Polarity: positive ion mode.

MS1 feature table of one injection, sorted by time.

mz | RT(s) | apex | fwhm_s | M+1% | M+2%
731.296 | 642 | 3.1e1 | 6 | - | -
143.961 | 642 | 2.6e1 | 8 | - | -
147.964 | 642 | 9.1e0 | 8 | - | -
113.013 | 644 | 1.5e1 | 3 | - | -
159.961 | 644 | 1.4e1 | 6 | - | -
158.000 | 644 | 1.2e1 | 4 | - | -
699.355 | 644 | 3.3e1 | 4 | - | -
241.886 | 644 | 2.2e1 | 4 | - | -
497.305 | 644 | 1.3e1 | 9 | - | -
102.095 | 644 | 1.0e1 | 7 | - | -
695.393 | 645 | 2.1e1 | 3 | - | -
677.392 | 645 | 7.5e0 | 4 | - | -
101.070 | 645 | 1.2e1 | 13 | - | -
100.014 | 645 | 1.1e1 | 11 | - | -
139.989 | 646 | 3.2e1 | 4 | - | -
113.016 | 646 | 2.0e1 | 3 | - | -
171.994 | 646 | 1.1e1 | 8 | - | -
111.983 | 646 | 2.5e1 | 24 | - | -
335.257 | 646 | 2.1e1 | 5 | - | -
145.952 | 646 | 1.3e1 | 4 | - | -
169.983 | 647 | 1.1e1 | 5 | - | -
117.959 | 647 | 1.1e1 | 5 | - | -
142.989 | 648 | 8.1e0 | 3 | - | -
114.016 | 648 | 6.5e0 | 8 | - | -
111.521 | 648 | 3.2e1 | 43 | - | -
154.995 | 649 | 2.5e1 | 10 | - | -
112.975 | 649 | 1.2e1 | 4 | - | -
184.989 | 650 | 2.5e1 | 10 | - | -
112.517 | 650 | 1.6e1 | 25 | - | -
130.970 | 651 | 3.0e1 | 4 | - | -
115.967 | 651 | 2.7e1 | 7 | - | -
201.005 | 651 | 1.4e1 | 4 | - | -
153.984 | 651 | 7.1e0 | 4 | - | -
143.961 | 652 | 2.8e1 | 9 | - | -
186.963 | 653 | 4.5e1 | 7 | - | -
165.986 | 653 | 1.6e1 | 4 | - | -
128.953 | 654 | 3.9e1 | 26 | 13 | -
278.221 | 654 | 2.9e1 | 11 | - | -
102.096 | 654 | 1.3e1 | 7 | - | -
137.962 | 655 | 6.1e0 | 8 | - | -
241.891 | 656 | 2.1e1 | 5 | - | -
145.964 | 656 | 8.8e0 | 4 | - | -
110.019 | 656 | 4.8e1 | 33 | - | -
184.983 | 656 | 2.7e1 | 3 | - | -
115.964 | 656 | 2.1e1 | 4 | - | -
142.961 | 656 | 6.4e0 | 7 | - | -
144.975 | 657 | 9.1e0 | 7 | - | -
101.506 | 657 | 7.1e0 | 12 | - | -
126.966 | 657 | 7.1e0 | 6 | - | -
142.989 | 658 | 1.0e1 | 6 | - | -
182.979 | 658 | 2.9e1 | 7 | - | -
223.983 | 658 | 9.1e0 | 10 | - | -
153.984 | 659 | 8.5e0 | 7 | - | -
282.912 | 659 | 7.1e0 | 6 | - | -
115.967 | 660 | 2.8e1 | 5 | - | -
351.145 | 660 | 1.1e1 | 5 | - | -
114.974 | 660 | 8.1e0 | 10 | - | -
139.990 | 661 | 4.3e1 | 7 | - | -
156.971 | 661 | 9.9e0 | 3 | - | -
130.970 | 661 | 3.1e1 | 7 | - | -
159.974 | 661 | 1.2e1 | 5 | - | -
141.001 | 662 | 1.7e1 | 4 | - | -
201.005 | 662 | 1.3e1 | 3 | - | -
163.987 | 662 | 8.1e0 | 4 | - | -
182.988 | 664 | 3.2e1 | 7 | - | -
185.997 | 664 | 1.2e1 | 4 | - | -
139.988 | 665 | 3.6e1 | 3 | - | -
241.885 | 665 | 2.5e1 | 14 | - | -
117.961 | 665 | 1.2e1 | 7 | - | -
171.996 | 665 | 1.0e1 | 4 | - | -
186.961 | 665 | 4.5e1 | 5 | - | -
159.972 | 666 | 1.0e1 | 5 | - | -
102.094 | 666 | 1.4e1 | 8 | - | -
521.345 | 667 | 4.7e1 | 7 | - | -
128.956 | 667 | 3.4e1 | 12 | - | -
278.228 | 667 | 2.9e1 | 8 | - | -
201.008 | 667 | 1.2e1 | 4 | - | -
452.235 | 667 | 6.1e0 | 4 | - | -
143.961 | 667 | 3.2e1 | 8 | - | -
154.997 | 668 | 2.5e1 | 10 | - | -
145.961 | 668 | 1.1e1 | 3 | - | -
117.965 | 668 | 1.0e1 | 3 | - | -
303.888 | 668 | 1.0e1 | 5 | - | -
185.988 | 668 | 9.1e0 | 4 | - | -
182.964 | 669 | 1.3e1 | 6 | - | -
158.011 | 669 | 1.3e1 | 4 | - | -
337.288 | 669 | 1.0e1 | 3 | - | -
110.018 | 669 | 3.2e1 | 6 | - | -
143.965 | 669 | 3.2e1 | 3 | - | -
184.987 | 670 | 2.9e1 | 6 | - | -
633.207 | 670 | 2.0e1 | 10 | - | -
101.011 | 671 | 8.1e0 | 5 | - | -
115.969 | 671 | 3.1e1 | 5 | - | -
156.985 | 671 | 1.5e1 | 4 | - | -
561.277 | 672 | 1.0e1 | 3 | - | -
353.276 | 673 | 3.6e1 | 6 | - | -
184.989 | 673 | 3.0e1 | 13 | - | -
635.214 | 673 | 1.5e1 | 5 | - | -
137.989 | 673 | 1.1e1 | 9 | - | -
101.507 | 673 | 6.1e0 | 7 | - | -
139.992 | 674 | 3.5e1 | 12 | - | -
184.983 | 674 | 2.5e1 | 4 | - | -
139.987 | 675 | 4.2e1 | 7 | - | -
522.293 | 675 | 3.5e1 | 4 | - | -
101.076 | 675 | 7.0e0 | 3 | - | -
102.095 | 675 | 1.6e1 | 5 | - | -
201.013 | 675 | 1.2e1 | 8 | - | -
185.986 | 676 | 1.1e1 | 3 | - | -
110.019 | 676 | 4.8e1 | 64 | - | -
130.969 | 676 | 3.5e1 | 14 | - | -
353.270 | 676 | 2.8e1 | 3 | - | -
523.281 | 676 | 9.0e0 | 7 | - | -
100.012 | 677 | 1.6e1 | 20 | - | -
636.214 | 677 | 1.0e1 | 5 | - | -
125.965 | 677 | 7.1e0 | 6 | - | -
140.993 | 677 | 2.7e1 | 3 | - | -
580.285 | 677 | 1.7e1 | 5 | - | -
241.888 | 678 | 2.3e1 | 17 | - | -
101.014 | 678 | 7.1e0 | 7 | - | -
126.959 | 678 | 7.1e0 | 8 | - | -
632.208 | 678 | 1.5e1 | 4 | - | -
243.885 | 679 | 1.5e1 | 8 | - | -
110.520 | 679 | 8.1e0 | 3 | - | -
113.015 | 680 | 1.7e1 | 5 | - | -
469.246 | 680 | 1.4e1 | 5 | - | -
487.252 | 681 | 3.0e1 | 6 | - | -
223.995 | 681 | 8.1e0 | 3 | - | -
480.303 | 681 | 1.2e1 | 8 | - | -
101.509 | 681 | 1.0e1 | 5 | - | -
353.276 | 682 | 3.4e1 | 5 | - | -
335.262 | 682 | 3.2e1 | 4 | - | -
182.978 | 682 | 2.8e1 | 5 | - | -
523.307 | 682 | 1.6e1 | 6 | - | -
596.303 | 682 | 1.2e1 | 4 | - | -
452.245 | 682 | 1.2e1 | 6 | - | -
142.986 | 682 | 1.1e1 | 4 | - | -
335.267 | 683 | 3.7e1 | 3 | - | -
469.232 | 684 | 1.9e1 | 7 | - | -
145.955 | 684 | 1.7e1 | 2 | - | -
412.214 | 684 | 1.0e1 | 8 | - | -
138.979 | 684 | 8.4e0 | 9 | - | -
100.010 | 685 | 1.5e1 | 11 | - | -
101.506 | 685 | 1.1e1 | 5 | - | -
101.074 | 685 | 9.1e0 | 4 | - | -
186.963 | 686 | 4.6e1 | 4 | - | -
143.959 | 686 | 3.0e1 | 7 | - | -
637.198 | 686 | 1.3e1 | 5 | - | -
488.259 | 687 | 1.2e1 | 4 | - | -
313.908 | 687 | 7.1e0 | 5 | - | -
568.223 | 687 | 7.1e0 | 5 | - | -
184.990 | 687 | 2.9e1 | 8 | - | -
110.519 | 687 | 8.1e0 | 11 | - | -
580.297 | 688 | 3.6e1 | 8 | - | -
158.010 | 688 | 1.1e1 | 4 | - | -
130.006 | 688 | 8.1e0 | 3 | - | -
487.246 | 688 | 3.6e1 | 7 | - | -
117.961 | 688 | 1.5e1 | 12 | - | -
282.913 | 689 | 8.1e0 | 9 | - | -
101.010 | 689 | 7.7e0 | 14 | - | -
128.952 | 690 | 2.9e1 | 4 | - | -
633.201 | 690 | 2.3e1 | 5 | - | -
112.520 | 690 | 1.9e1 | 23 | - | -
537.311 | 690 | 2.6e1 | 5 | - | -
137.971 | 690 | 1.2e1 | 8 | - | -
580.270 | 691 | 1.9e1 | 5 | - | -
571.245 | 691 | 7.1e0 | 3 | - | -
335.259 | 691 | 4.6e1 | 9 | - | -
522.288 | 691 | 4.4e1 | 6 | - | -
163.987 | 691 | 9.1e0 | 3 | - | -
469.240 | 692 | 1.7e1 | 4 | - | -
560.174 | 692 | 8.1e0 | 3 | - | -
243.219 | 692 | 6.1e0 | 5 | - | -
258.900 | 693 | 1.2e1 | 5 | - | -
114.019 | 693 | 1.0e1 | 3 | - | -
101.510 | 694 | 8.5e0 | 7 | - | -
125.969 | 694 | 7.1e0 | 3 | - | -
488.242 | 695 | 7.1e0 | 5 | - | -
274.857 | 695 | 6.1e0 | 5 | - | -
178.992 | 695 | 8.1e0 | 4 | - | -
169.979 | 696 | 1.2e1 | 7 | - | -
128.952 | 696 | 3.3e1 | 6 | - | -
130.967 | 696 | 2.5e1 | 6 | - | -
261.219 | 696 | 1.6e1 | 4 | - | -
111.983 | 696 | 1.4e1 | 9 | - | -
201.010 | 697 | 1.0e1 | 5 | - | -
487.255 | 697 | 3.5e1 | 6 | - | -
145.955 | 698 | 1.6e1 | 4 | - | -
279.231 | 698 | 5.2e1 | 4 | - | -
561.260 | 698 | 1.1e1 | 4 | - | -
182.978 | 699 | 2.9e1 | 4 | - | -
140.996 | 699 | 2.3e1 | 8 | - | -
469.229 | 699 | 2.2e1 | 6 | - | -
507.270 | 699 | 1.3e1 | 6 | - | -
142.989 | 699 | 1.3e1 | 5 | - | -
169.984 | 699 | 8.1e0 | 3 | - | -
117.959 | 701 | 1.6e1 | 7 | - | -
100.009 | 701 | 1.5e1 | 7 | - | -
101.067 | 701 | 1.0e1 | 4 | - | -
101.073 | 702 | 1.3e1 | 5 | - | -
101.508 | 702 | 8.1e0 | 5 | - | -
